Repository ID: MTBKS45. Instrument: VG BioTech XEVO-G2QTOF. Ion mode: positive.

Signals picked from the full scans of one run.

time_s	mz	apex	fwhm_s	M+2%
671	636.420	3.0e2	1	-
672	591.388	6.2e2	3	-
672	660.231	4.3e2	1	-
672	531.378	3.6e2	1	-
672	1243.520	3.0e2	1	-
672	679.443	4.3e2	1	-
672	354.286	4.2e2	3	-
672	1240.535	3.6e2	1	-
672	702.544	3.1e2	1	-
672	702.533	3.4e2	5	-
672	355.286	4.3e2	0	-
672	483.403	3.5e2	1	-
672	503.351	3.2e2	0	-
672	115.086	3.3e2	1	-
673	443.330	6.3e2	1	-
673	487.357	5.2e2	1	-
673	354.280	3.2e2	3	-
673	679.434	5.3e2	1	-
673	394.356	3.2e2	1	-
673	174.128	4.8e2	4	-
673	591.375	3.4e2	1	-
673	333.295	2.7e2	1	-
673	635.413	5.6e2	4	-
673	723.470	3.3e2	4	-
673	280.097	2.7e2	6	-
673	483.412	3.3e2	0	-
673	623.287	2.8e2	2	-
673	242.285	2.7e2	1	-
673	102.091	2.6e2	3	-
673	247.242	2.8e2	2	-
674	102.128	3.9e2	3	-
674	527.434	3.9e2	2	-
674	563.548	2.7e2	2	-
675	182.190	4.5e2	7	-
675	170.093	3.9e2	2	-
675	282.222	3.9e2	3	-
675	171.148	4.6e2	3	-
675	338.339	3.2e2	3	-
675	217.105	4.0e2	4	-
675	130.159	3.3e2	7	-
676	570.463	5.6e2	1	-
676	245.115	4.4e2	1	-
676	359.240	3.1e2	3	-
676	232.016	3.1e2	3	-
676	215.127	4.6e2	3	-
676	371.253	3.1e2	2	-
676	421.351	3.7e2	1	-
676	415.281	5.9e2	4	-
676	283.286	3.5e2	1	-
676	592.265	4.6e2	1	-
676	229.144	3.6e2	1	-
677	354.283	3.0e2	1	-
677	149.020	2.9e2	1	-
677	146.976	5.3e2	1	-
677	538.158	3.8e2	1	30
677	217.108	3.6e2	1	-
677	537.165	5.6e2	3	-
677	559.089	5.0e2	2	-
677	171.149	5.1e2	4	-
677	171.152	3.4e2	1	-
677	559.108	3.4e2	1	-
677	391.285	2.8e2	1	-
677	679.445	4.7e2	1	-
677	482.401	6.3e2	5	-
677	526.441	3.6e2	2	-
677	249.207	3.4e2	2	-
677	635.397	3.0e2	1	-
678	538.168	4.0e2	1	-
678	371.257	3.1e2	2	-
678	142.098	2.6e2	0	-
678	231.098	2.6e2	1	-
678	112.084	3.3e2	2	-
678	487.360	2.7e2	1	-
678	537.156	3.8e2	1	-
678	558.110	3.0e2	1	-
678	438.372	2.6e2	1	-
678	526.422	4.3e2	1	-
678	115.086	3.6e2	4	-
678	182.190	4.7e2	2	-
678	614.482	4.1e2	3	-
678	635.421	3.5e2	1	-
678	443.337	4.5e2	1	-
678	503.342	4.1e2	2	-
678	158.095	4.0e2	1	-
679	591.394	5.3e2	3	-
679	174.129	4.0e2	1	-
679	355.279	3.0e2	2	-
679	170.097	4.3e2	2	-
679	270.278	2.9e2	2	-
679	443.329	4.4e2	2	-
679	557.089	3.9e2	1	-
679	723.458	3.2e2	1	-
679	399.306	4.9e2	1	-
679	217.105	5.6e2	2	-
679	229.145	4.2e2	1	-
679	359.242	4.1e2	3	-
679	536.160	4.0e2	2	-
679	679.447	3.3e2	1	-
679	377.327	2.8e2	1	-
679	415.284	6.0e2	1	-
